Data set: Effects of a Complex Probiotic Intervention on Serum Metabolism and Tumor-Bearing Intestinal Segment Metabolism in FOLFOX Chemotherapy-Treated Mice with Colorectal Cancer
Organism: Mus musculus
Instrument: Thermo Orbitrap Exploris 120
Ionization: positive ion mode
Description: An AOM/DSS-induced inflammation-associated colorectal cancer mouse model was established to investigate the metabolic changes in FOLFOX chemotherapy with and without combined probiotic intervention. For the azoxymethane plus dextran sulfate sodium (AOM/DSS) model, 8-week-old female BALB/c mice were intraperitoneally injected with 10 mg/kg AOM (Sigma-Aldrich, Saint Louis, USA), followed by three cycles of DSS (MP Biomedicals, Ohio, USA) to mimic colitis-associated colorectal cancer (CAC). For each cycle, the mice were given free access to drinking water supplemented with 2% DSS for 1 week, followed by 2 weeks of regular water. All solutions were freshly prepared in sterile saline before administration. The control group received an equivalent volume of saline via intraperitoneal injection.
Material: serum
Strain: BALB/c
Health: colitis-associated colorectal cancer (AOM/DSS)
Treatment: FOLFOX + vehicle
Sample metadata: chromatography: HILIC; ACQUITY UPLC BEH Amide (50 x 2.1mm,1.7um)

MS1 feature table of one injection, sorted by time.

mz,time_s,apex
383.116,168,1.0e6
200.044,168,8.7e5
282.013,168,7.4e5
286.090,168,5.9e5
462.077,168,4.9e5
363.090,168,4.5e5
435.058,168,3.8e5
220.557,168,3.1e5
198.097,168,2.9e5
307.026,168,2.2e5
184.003,168,2.2e5
459.102,168,2.1e5
266.036,168,2.1e5
364.054,168,1.9e5
126.990,168,1.6e5
151.039,168,1.1e5
315.087,168,1.0e5
292.127,168,1.0e5
289.072,168,9.7e4
404.117,168,9.6e4
122.081,169,4.5e5
245.150,169,3.2e5
291.070,169,1.1e5
413.084,169,1.1e5
291.033,169,9.0e4
245.065,169,8.8e4
259.115,169,3.2e6
390.106,169,1.4e6
241.105,169,1.2e6
275.089,169,1.1e6
277.089,169,1.1e6
302.085,169,8.5e5
552.330,169,8.2e5
278.076,169,7.0e5
263.074,169,6.7e5
111.016,169,6.1e5
318.059,169,6.1e5
212.114,169,4.6e5
574.313,169,3.5e5
151.058,169,2.4e5
232.049,169,2.4e5
386.124,169,2.1e5
294.050,169,2.1e5
117.102,169,2.1e5
157.083,169,1.6e5
257.079,169,1.4e5
279.048,169,1.3e5
304.061,169,1.2e5
330.098,169,1.2e5
286.106,169,1.1e5
429.058,169,9.4e4
265.116,169,8.9e4
88.087,169,8.6e4
309.042,169,8.5e4
250.178,169,7.5e4
238.191,169,7.5e4
134.032,169,7.3e4
210.073,169,7.2e4
104.053,170,2.7e6
406.080,170,1.4e6
114.066,170,5.7e5
102.037,170,5.0e5
541.818,170,4.1e5
293.063,170,3.9e5
102.055,170,3.6e5
148.043,170,3.5e5
103.087,170,3.1e5
430.162,170,2.9e5
116.082,170,2.2e5
319.103,170,1.8e5
161.128,170,1.7e5
215.139,170,1.4e5
87.026,170,1.2e5
307.044,170,1.2e5
218.113,170,1.1e5
198.124,170,9.6e4
202.069,170,8.1e4
346.072,170,7.3e4
428.301,171,1.8e6
239.100,171,1.8e6
148.097,171,1.3e6
283.069,171,6.0e5
256.094,171,4.6e5
346.223,171,4.2e5
165.066,171,3.0e5
274.274,171,3.0e5
348.134,171,2.1e5
74.060,171,1.9e5
188.082,171,1.2e5
89.035,171,1.2e6
246.134,171,1.1e6
221.092,171,9.4e5
156.077,171,9.3e5
255.074,171,7.6e5
217.118,171,6.0e5
121.040,171,4.8e5
259.079,171,4.7e5
144.982,171,4.0e5
525.102,171,3.6e5
218.093,171,3.4e5
138.041,171,3.2e5
650.116,171,2.6e5
184.073,171,2.2e5
297.121,171,2.0e5
146.980,171,1.7e5
219.076,171,1.7e5
112.050,171,1.6e5
234.087,171,1.4e5
265.058,171,1.3e5
108.011,172,2.6e6
1018.152,172,2.5e6
1143.166,172,1.6e6
768.122,172,1.1e6
813.603,172,6.7e5
204.995,172,6.5e5
707.563,172,5.0e5
768.623,172,4.8e5
699.577,172,4.0e5
496.340,172,3.7e5
832.578,172,3.7e5
719.555,172,3.2e5
762.084,172,3.2e5
824.591,172,2.9e5
703.575,172,2.8e5
330.010,172,2.5e5
524.371,172,2.4e5
223.006,172,2.1e5
949.607,172,2.0e5
583.048,172,2.0e5
887.098,172,1.9e5
246.022,172,1.7e5
189.018,172,1.7e5
507.146,172,1.7e5
906.077,172,1.7e5
833.074,172,1.6e5
1039.079,172,1.5e5
447.221,172,1.5e5
770.569,172,1.5e5
637.571,172,1.3e5
520.340,172,1.3e5
1020.093,172,1.2e5
179.118,172,9.0e4
148.004,173,2.9e6
523.049,173,2.8e6
398.034,173,1.9e6
127.021,173,1.3e6
697.101,173,1.3e6
688.588,173,1.3e6
163.978,173,1.2e6
539.021,173,9.5e5
648.063,173,8.8e5
127.019,173,6.4e5
1001.125,173,5.7e5
518.093,173,5.7e5
1023.104,173,5.4e5
585.555,173,4.8e5
759.609,173,4.8e5
645.055,173,4.5e5
718.556,173,4.2e5
781.063,173,4.2e5
143.048,173,3.9e5
710.570,173,3.9e5
593.541,173,3.9e5
637.071,173,3.7e5
700.576,173,3.7e5
689.089,173,3.7e5
770.070,173,3.7e5
789.048,173,3.7e5
656.047,173,3.6e5
758.570,173,3.6e5
553.314,173,3.4e5
646.054,173,3.4e5
771.068,173,3.1e5
914.061,173,2.9e5
786.601,173,2.8e5
843.570,173,2.7e5
898.089,173,2.6e5
400.030,173,2.6e5
895.084,173,2.5e5
899.087,173,2.5e5
273.018,173,2.4e5
835.583,173,2.3e5
1021.093,173,1.9e5
957.590,173,1.9e5
781.562,173,1.8e5
586.056,173,1.7e5
306.994,173,1.6e5
708.063,173,1.5e5
1012.117,173,1.5e5
777.069,173,1.4e5
426.285,173,1.4e5
656.549,173,1.4e5
150.000,173,1.3e5
968.585,173,1.3e5
1031.092,173,1.3e5
665.032,173,1.1e5
157.097,173,3.0e6
168.044,173,1.1e6
143.118,173,4.7e5
227.103,173,4.3e5
168.077,173,3.4e5
645.556,173,1.5e5
133.097,174,6.4e5
160.097,174,5.3e5
101.071,174,4.7e5
274.165,174,4.6e5
180.087,174,4.2e5
425.251,174,4.1e5
190.082,174,3.6e5
574.559,174,2.6e5
162.076,174,2.5e5
249.098,174,2.2e5
88.039,174,2.2e5
145.097,174,2.0e5
352.129,174,1.9e5
236.103,174,1.8e5
84.044,174,1.7e5
183.076,174,1.5e5
309.166,174,1.5e5
106.086,175,3.5e6
413.998,175,2.2e6
388.035,175,1.9e6
396.023,175,1.8e6
395.526,175,1.3e6
270.010,175,8.6e5
383.116,175,8.5e5
276.101,175,8.1e5
469.047,175,8.1e5
116.071,175,7.4e5
582.547,175,6.5e5
160.037,175,6.2e5
250.080,175,5.9e5
84.081,175,5.4e5
398.021,175,5.1e5
457.532,175,4.9e5
244.108,175,4.0e5
520.040,175,3.9e5
88.076,175,3.7e5
266.054,175,3.7e5
296.093,175,3.7e5
664.032,175,3.6e5
524.096,175,3.5e5
396.524,175,3.2e5
176.122,175,3.0e5
288.983,175,2.9e5
332.518,175,2.9e5
99.092,175,2.6e5
249.085,175,2.6e5
453.069,175,2.4e5
312.067,175,2.2e5
115.087,175,2.2e5
261.145,175,2.1e5
280.103,175,1.7e5
136.062,175,1.6e5
386.146,175,1.4e5
916.058,175,1.3e5
271.007,175,1.1e5
306.137,175,9.3e4
457.162,175,7.4e4
390.106,175,1.3e6
120.048,175,1.2e6
344.032,175,1.1e6
279.039,175,9.6e5
302.085,175,7.6e5
263.074,175,7.2e5
153.088,175,5.2e5
328.055,175,4.0e5
363.090,175,2.7e5
282.013,175,2.4e5
288.144,175,2.1e5
307.026,175,2.0e5
244.079,175,1.8e5
386.125,175,1.7e5
277.089,175,1.7e5
204.086,175,1.7e5
202.108,175,1.7e5
459.103,175,1.6e5
129.102,175,1.6e5
229.079,175,1.5e5
288.087,175,1.4e5
228.084,175,1.4e5
279.048,175,1.3e5
140.068,175,1.2e5
158.996,175,1.1e5
92.016,175,1.1e5
360.128,175,9.9e4
330.098,175,9.8e4
266.173,175,9.5e4
99.055,175,9.0e4
323.000,175,8.6e4
87.055,175,7.9e4
289.071,175,7.8e4
243.095,176,2.0e6
148.097,176,1.9e6
406.080,176,1.4e6
127.098,176,1.3e6
74.024,176,3.2e5
259.069,176,2.9e5
112.087,176,2.3e5
595.126,176,2.0e5
180.049,176,2.0e5
302.064,176,1.5e5
579.151,176,1.4e5
594.129,176,1.1e5
189.160,176,1.0e5
198.124,176,9.3e4
158.972,176,9.2e4
216.134,176,8.2e4
287.093,176,7.9e4
130.097,177,9.4e5
472.327,177,7.4e5
318.059,177,6.5e5
453.285,177,3.0e5
169.986,177,2.3e5
349.073,177,2.1e5
365.047,177,1.3e5
241.093,177,1.1e5
85.076,177,1.1e5
526.432,177,8.1e4
188.176,177,7.6e4
169.058,178,8.4e5
262.165,178,6.5e5
241.080,178,4.6e5
184.090,178,4.1e5
145.134,178,3.4e5
130.050,178,2.5e5
146.081,178,2.5e5
269.111,178,2.3e5
379.064,178,1.9e5
260.149,178,1.5e5
73.078,178,1.3e5
305.084,178,1.1e5
183.113,178,9.5e4
184.045,178,7.7e4
88.022,178,7.4e4
261.074,178,6.9e4
402.285,178,1.1e6
162.112,178,8.3e5
216.054,178,4.7e5
129.066,178,4.2e5
142.035,178,3.4e5
147.076,178,2.8e5
200.023,178,2.7e5
196.023,178,2.5e5
356.147,178,2.3e5
234.027,178,2.0e5
200.077,178,2.0e5
497.320,178,1.7e5
185.960,178,1.7e5
172.097,178,1.5e5
232.154,178,1.5e5
142.086,178,1.4e5
180.978,178,1.2e5
126.990,178,1.2e5
309.138,178,1.1e5
116.986,178,1.1e5
216.031,178,1.0e5
80.049,178,9.9e4
228.196,178,9.2e4
279.093,178,8.8e4
184.003,178,8.0e4
308.101,178,7.6e4
144.102,179,1.0e6
375.099,179,7.5e5
293.063,179,7.1e5
446.136,179,4.4e5
380.256,179,3.6e5
262.038,179,3.2e5
402.098,179,2.9e5
144.138,179,2.2e5
170.092,179,1.6e5
304.061,179,1.4e5
197.140,179,1.3e5
228.098,179,1.2e5
473.135,179,1.1e5
241.155,180,2.2e6
318.191,180,1.6e6
182.081,180,8.4e5
276.181,180,8.1e5
178.024,180,2.3e5
382.272,180,2.0e5
165.054,180,1.0e5
121.105,180,8.5e4
116.107,180,8.1e4
267.111,180,2.4e6
530.294,180,1.4e6
85.028,180,4.8e5
201.934,180,3.8e5
226.084,180,3.6e5
196.952,180,2.6e5
397.114,181,2.9e6
279.111,181,1.8e6
294.929,181,1.1e6
278.952,181,5.1e5
429.887,181,4.3e5
347.941,181,3.7e5
350.896,181,3.0e5
225.970,181,2.9e5
257.993,181,2.6e5
527.865,181,2.5e5
